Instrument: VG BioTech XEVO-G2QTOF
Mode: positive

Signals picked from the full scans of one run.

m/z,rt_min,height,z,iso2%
297.242,11.09,3.3e2,-,-
236.140,11.09,3.0e2,-,-
184.986,11.09,2.3e2,-,-
482.398,11.09,2.0e2,-,-
102.090,11.09,1.6e2,-,-
419.309,11.09,1.3e2,-,-
195.120,11.09,1.3e2,-,-
240.159,11.11,4.1e2,-,-
279.229,11.11,3.8e2,-,-
279.091,11.11,3.6e2,-,-
124.087,11.11,3.4e2,-,-
236.144,11.11,2.4e2,-,-
235.130,11.11,2.2e2,-,-
225.164,11.14,3.6e2,-,-
284.275,11.14,2.8e2,-,-
235.134,11.14,2.2e2,-,-
289.137,11.14,2.2e2,-,-
313.266,11.14,1.9e2,-,-
265.253,11.14,1.8e2,-,-
625.317,11.14,1.7e2,-,-
591.366,11.14,1.6e2,-,-
547.346,11.14,1.5e2,-,-
114.091,11.14,1.4e2,-,-
86.079,11.14,1.3e2,-,-
88.076,11.14,1.3e2,-,-
115.089,11.14,1.2e2,-,-
391.283,11.15,4.1e2,-,-
170.094,11.15,2.9e2,-,-
565.143,11.15,2.6e2,-,-
399.186,11.15,1.5e2,-,-
226.175,11.16,2.3e2,-,-
825.537,11.16,2.2e2,-,-
151.096,11.16,1.9e2,-,-
240.151,11.16,1.8e2,-,-
355.415,11.16,1.4e2,-,-
284.329,11.17,2.7e2,-,-
469.271,11.17,1.7e2,-,-
133.085,11.17,1.7e2,-,-
338.354,11.17,1.6e2,-,-
158.152,11.17,1.6e2,-,-
335.202,11.18,2.8e2,-,-
716.554,11.18,2.6e2,-,-
351.190,11.18,2.3e2,-,-
202.181,11.18,2.3e2,-,-
614.493,11.18,1.5e2,-,-
587.331,11.18,1.4e2,-,-
544.213,11.18,1.4e2,-,-
235.138,11.20,2.2e2,-,-
270.273,11.20,1.8e2,-,-
335.196,11.20,1.7e2,-,-
649.422,11.21,3.4e2,-,-
184.983,11.21,2.4e2,-,-
591.253,11.21,1.9e2,-,-
628.496,11.21,1.7e2,-,-
145.988,11.21,1.3e2,-,-
240.275,11.21,1.3e2,-,-
716.541,11.21,1.2e2,-,-
242.286,11.22,2.2e2,-,-
584.476,11.22,1.9e2,-,-
702.533,11.22,1.4e2,-,-
111.092,11.22,1.2e2,-,-
225.171,11.23,3.9e2,-,-
429.292,11.23,3.5e2,-,-
279.233,11.23,3.1e2,-,-
181.119,11.23,2.0e2,-,-
367.180,11.23,1.9e2,-,-
293.217,11.23,1.8e2,-,-
672.526,11.23,1.7e2,-,-
737.478,11.23,1.6e2,-,-
236.147,11.23,1.5e2,-,-
511.252,11.23,1.5e2,-,-
279.095,11.26,1.9e2,-,-
540.446,11.26,1.6e2,-,-
181.128,11.26,1.6e2,-,-
142.097,11.27,3.8e2,-,-
289.146,11.27,3.7e2,-,-
112.086,11.27,2.8e2,-,-
251.187,11.27,2.1e2,-,-
517.360,11.27,1.9e2,-,-
103.955,11.27,1.8e2,-,-
284.335,11.27,1.6e2,-,-
297.237,11.27,1.5e2,-,-
255.156,11.27,1.2e2,-,-
86.080,11.27,1.1e2,-,-
254.155,11.28,3.6e2,-,-
235.182,11.28,2.8e2,-,-
182.189,11.28,2.0e2,-,-
371.255,11.28,1.5e2,-,-
234.965,11.28,1.4e2,-,-
337.215,11.29,1.8e2,-,-
544.221,11.29,1.4e2,-,-
281.251,11.29,1.3e2,-,-
424.307,11.30,2.3e2,-,-
184.130,11.30,1.8e2,-,-
207.158,11.32,4.1e2,-,-
181.125,11.32,2.6e2,-,-
251.182,11.32,2.5e2,-,-
191.961,11.32,1.9e2,-,-
102.091,11.32,1.8e2,-,-
479.274,11.32,1.6e2,-,-
693.455,11.32,1.4e2,-,-
927.239,11.32,1.2e2,-,-
599.404,11.33,4.1e2,-,-
225.167,11.33,3.6e2,-,-
299.198,11.33,2.6e2,-,-
158.118,11.33,2.1e2,-,-
441.257,11.33,1.3e2,-,-
429.239,11.33,1.3e2,-,-
129.067,11.33,1.2e2,-,-
234.960,11.35,4.1e2,-,-
351.193,11.35,3.6e2,-,-
565.159,11.35,2.6e2,-,-
369.196,11.35,2.3e2,-,-
353.198,11.35,1.9e2,-,-
336.049,11.35,1.4e2,-,-
375.211,11.35,1.4e2,-,-
425.305,11.35,1.1e2,-,-
254.152,11.36,3.7e2,-,-
399.197,11.36,2.9e2,-,-
333.168,11.36,1.7e2,-,-
511.273,11.36,1.5e2,-,-
615.398,11.36,1.4e2,-,-
351.200,11.37,4.0e2,-,-
124.085,11.37,2.9e2,-,-
353.214,11.37,2.9e2,-,-
184.983,11.37,2.2e2,-,-
184.132,11.37,2.1e2,-,-
102.074,11.37,1.9e2,-,-
202.176,11.37,1.9e2,-,-
326.378,11.37,1.5e2,-,-
427.156,11.37,1.5e2,-,-
169.082,11.37,1.2e2,-,-
335.195,11.40,3.7e2,-,-
283.267,11.40,2.1e2,-,-
255.156,11.40,1.5e2,-,-
135.080,11.40,1.5e2,-,-
114.090,11.40,1.3e2,-,-
100.075,11.40,1.3e2,-,-
198.147,11.40,1.1e2,-,-
569.367,11.41,3.2e2,-,-
235.175,11.41,2.4e2,-,-
103.131,11.41,1.7e2,-,-
331.151,11.41,1.3e2,-,-
284.321,11.41,1.2e2,-,-
350.176,11.42,1.7e2,-,-
422.310,11.44,2.9e2,-,-
503.341,11.44,1.2e2,-,-
566.155,11.44,1.2e2,-,-
365.169,11.45,2.1e2,-,-
191.960,11.45,1.2e2,-,-
282.219,11.45,1.2e2,-,-
102.092,11.45,1.2e2,-,-
115.087,11.46,1.4e2,-,-
409.175,11.46,1.2e2,-,-
632.118,11.47,3.1e2,-,-
234.965,11.47,2.8e2,-,-
633.117,11.47,2.7e2,-,-
566.149,11.47,1.2e2,-,-
200.164,11.47,1.2e2,-,-
233.079,11.48,3.6e2,-,-
242.284,11.48,3.0e2,-,-
631.124,11.48,2.1e2,-,-
184.989,11.48,2.0e2,-,-
634.103,11.48,1.6e2,-,-
275.125,11.48,1.6e2,-,-
565.164,11.48,1.3e2,-,-
502.341,11.51,2.8e2,-,-
436.338,11.51,2.1e2,-,-
610.179,11.51,2.1e2,-,-
523.848,11.51,1.7e2,-,-
284.326,11.51,1.6e2,-,-
876.671,11.54,3.3e2,-,-
833.641,11.54,3.1e2,-,-
409.275,11.54,2.9e2,-,-
1029.677,11.54,2.6e2,-,-
112.089,11.54,2.5e2,-,-
236.143,11.54,2.4e2,-,-
371.316,11.54,2.3e2,-,-
363.151,11.54,2.0e2,-,-
381.164,11.54,1.8e2,-,-
375.214,11.54,1.7e2,-,-
920.684,11.54,1.6e2,-,-
921.692,11.54,1.6e2,-,-
899.617,11.56,3.0e2,-,-
899.578,11.56,2.2e2,-,-
534.822,11.56,1.8e2,-,-
394.307,11.56,1.2e2,-,-
899.600,11.57,3.4e2,-,-
788.618,11.57,2.8e2,-,-
353.200,11.57,1.8e2,-,-
513.294,11.57,1.3e2,-,-
833.622,11.57,1.2e2,-,-
289.147,11.59,4.1e2,-,-
943.613,11.59,2.4e2,-,-
613.491,11.59,2.3e2,-,-
513.310,11.59,2.2e2,-,-
612.480,11.59,1.9e2,-,-
468.775,11.59,1.7e2,-,-
787.470,11.60,3.0e2,-,-
254.157,11.60,3.0e2,-,-
479.822,11.60,2.8e2,-,-
764.535,11.60,2.7e2,-,-
607.301,11.60,1.6e2,-,-
526.239,11.60,1.4e2,-,-
877.685,11.60,1.3e2,-,-
385.194,11.60,1.3e2,-,-
724.483,11.60,1.2e2,-,-
855.570,11.62,4.2e2,-,-
552.476,11.62,1.7e2,-,-
339.342,11.62,1.4e2,-,-
768.503,11.62,1.3e2,-,-
547.364,11.62,1.2e2,-,-
635.437,11.63,2.8e2,-,-
512.313,11.63,2.3e2,-,-
189.958,11.63,2.2e2,-,-
596.509,11.63,2.2e2,-,-
491.291,11.63,1.9e2,-,-
136.022,11.67,2.3e2,-,-
234.963,11.67,2.2e2,-,-
251.188,11.67,1.7e2,-,-
336.200,11.67,1.4e2,-,-
455.314,11.67,1.2e2,-,-
331.150,11.68,2.0e2,-,-
590.401,11.68,1.8e2,-,-
459.294,11.68,1.5e2,-,-
399.197,11.68,1.5e2,-,-
509.228,11.68,1.3e2,-,-
337.214,11.69,1.9e2,-,-
811.527,11.69,1.9e2,-,-
135.080,11.69,1.3e2,-,-
89.503,11.69,1.2e2,-,-
184.983,11.70,2.5e2,-,-
284.329,11.70,1.3e2,-,-
942.602,11.70,1.2e2,-,-
240.152,11.70,1.2e2,-,-
429.239,11.71,3.8e2,-,-
240.161,11.71,2.7e2,-,-
347.181,11.71,2.6e2,-,-
184.988,11.71,2.3e2,-,-
810.565,11.71,2.1e2,-,-
181.988,11.71,1.9e2,-,-
425.160,11.71,1.7e2,-,-
189.051,11.71,1.4e2,-,-
383.189,11.71,1.4e2,-,-
503.334,11.71,1.4e2,-,-
607.287,11.71,1.3e2,-,-
385.198,11.71,1.3e2,-,-
413.182,11.71,1.3e2,-,-
240.156,11.71,2.6e2,-,-
419.331,11.71,1.7e2,-,-
350.177,11.71,1.4e2,-,-
235.132,11.71,1.4e2,-,-
326.375,11.71,1.2e2,-,-
833.644,11.71,1.2e2,-,-
231.099,11.72,3.7e2,-,-
429.249,11.72,2.9e2,-,-
122.924,11.73,2.5e2,-,-
233.076,11.73,2.4e2,-,-
413.176,11.73,1.9e2,-,-
226.179,11.73,1.8e2,-,-
182.190,11.73,1.8e2,-,-
509.240,11.73,1.6e2,-,-
723.478,11.73,1.3e2,-,-
283.266,11.73,1.2e2,-,-
207.159,11.74,3.6e2,-,-
139.911,11.74,1.7e2,-,-
273.108,11.74,1.6e2,-,-
429.223,11.74,1.5e2,-,-
336.206,11.74,1.2e2,-,-
809.534,11.75,4.0e2,-,-
353.207,11.75,3.4e2,-,-
793.531,11.75,3.4e2,1,-
421.251,11.75,3.3e2,-,-
766.511,11.75,2.6e2,-,-
158.117,11.75,1.9e2,-,-
985.649,11.75,1.3e2,-,-
363.159,11.76,3.2e2,-,-
420.325,11.76,2.2e2,-,-
189.959,11.76,2.1e2,-,-
399.198,11.76,1.8e2,-,-
338.339,11.76,1.7e2,-,-
351.194,11.77,4.1e2,-,-
383.180,11.77,2.6e2,-,-
251.181,11.77,2.4e2,-,-
501.354,11.77,2.0e2,-,-
114.092,11.77,1.5e2,-,-
333.169,11.77,1.2e2,-,-
141.959,11.80,3.2e2,-,-
279.093,11.80,2.3e2,-,-
235.176,11.80,2.2e2,-,-
637.417,11.81,3.9e2,1,-
381.171,11.81,2.6e2,-,-
236.145,11.81,2.1e2,-,-
422.297,11.81,1.3e2,-,-
837.514,11.82,2.1e2,-,-
236.964,11.83,2.7e2,-,-
233.071,11.83,1.3e2,-,-
170.092,11.83,2.0e2,-,-
109.023,11.83,1.5e2,-,-
347.174,11.83,1.4e2,-,-
103.954,11.83,1.3e2,-,-
181.983,11.83,1.2e2,-,-
273.112,11.85,1.8e2,-,-
247.112,11.86,2.4e2,-,-
897.582,11.86,2.0e2,-,-
112.087,11.87,3.0e2,-,-
102.074,11.87,1.9e2,-,-
633.431,11.87,1.7e2,-,-
399.180,11.87,1.7e2,-,-
321.131,11.87,1.4e2,-,-
114.090,11.87,1.4e2,-,-
430.238,11.87,1.2e2,-,-
747.407,11.88,2.5e2,-,-
613.477,11.88,1.7e2,-,-
254.159,11.89,3.0e2,-,-
367.180,11.89,2.6e2,-,-
792.580,11.89,1.8e2,-,-
189.955,11.89,1.8e2,-,-
142.095,11.89,1.7e2,-,-
747.396,11.90,2.1e2,-,-
182.192,11.90,2.0e2,-,-
707.378,11.90,1.6e2,-,-
112.018,11.90,1.5e2,-,-
792.538,11.90,1.5e2,-,-
273.168,11.90,1.2e2,-,-
128.106,11.91,3.3e2,-,-
231.098,11.91,3.1e2,-,-
89.504,11.91,3.0e2,-,-
363.154,11.91,2.5e2,-,-
187.121,11.91,1.4e2,-,-
429.246,11.94,2.1e2,-,-
355.413,11.94,1.9e2,-,-
226.178,11.94,1.8e2,-,-
527.317,11.94,1.4e2,-,-
383.185,11.94,1.3e2,-,-
236.962,11.95,2.6e2,-,-
191.962,11.95,2.2e2,-,-
189.961,11.95,2.1e2,-,-
809.540,11.95,1.7e2,-,-
242.281,11.95,1.7e2,-,-
525.242,11.95,1.2e2,-,-
122.927,11.95,1.2e2,-,-
254.154,11.96,3.2e2,-,-
565.137,11.96,1.7e2,-,-
182.187,11.96,1.5e2,-,-
515.855,11.97,3.1e2,-,-
236.146,11.97,2.5e2,-,-
422.310,11.97,1.2e2,-,-
184.129,11.97,1.2e2,-,-
969.636,11.99,3.8e2,1,-
493.845,11.99,3.0e2,-,-
772.606,11.99,1.9e2,-,-
109.520,11.99,1.6e2,-,-
375.212,11.99,1.3e2,-,-
1014.654,11.99,1.3e2,-,-
526.312,11.99,2.5e2,-,-
970.664,11.99,2.3e2,1,-
184.988,11.99,2.1e2,-,-
795.543,11.99,2.1e2,-,-
331.150,11.99,2.0e2,-,-
377.138,11.99,1.3e2,-,-
121.065,11.99,1.3e2,-,-
728.606,12.01,2.2e2,-,-
242.289,12.01,2.2e2,-,-
729.598,12.01,1.5e2,-,-
1013.684,12.02,4.0e2,-,-
839.595,12.02,2.8e2,-,-
548.336,12.02,2.5e2,2,-
381.164,12.02,2.5e2,-,-
526.823,12.02,2.5e2,2,-
180.991,12.02,1.8e2,-,-
565.146,12.02,1.7e2,-,-
905.696,12.02,1.2e2,-,-
494.848,12.03,1.2e2,-,-
640.538,12.03,3.3e2,-,-
970.653,12.03,3.2e2,1,-
816.638,12.03,2.4e2,1,-
860.665,12.03,2.2e2,-,-
618.436,12.03,2.0e2,-,-
247.114,12.03,1.4e2,-,-
969.661,12.04,4.0e2,-,-
728.585,12.04,2.7e2,-,-
110.521,12.04,2.5e2,-,-
663.469,12.04,2.1e2,-,-
321.130,12.04,1.8e2,-,-
337.214,12.04,1.7e2,-,-
109.022,12.04,1.6e2,-,-
504.809,12.04,1.5e2,-,-
794.552,12.07,3.5e2,-,-
525.226,12.07,3.2e2,-,-
183.984,12.07,2.2e2,-,-
485.373,12.07,1.8e2,-,-
289.128,12.07,1.6e2,-,-
100.075,12.07,1.1e2,-,-
684.563,12.08,2.3e2,-,-
552.481,12.08,1.7e2,-,-
129.065,12.08,1.7e2,-,-
574.423,12.08,1.4e2,-,-
103.131,12.09,1.8e2,-,-
530.390,12.09,1.7e2,-,-
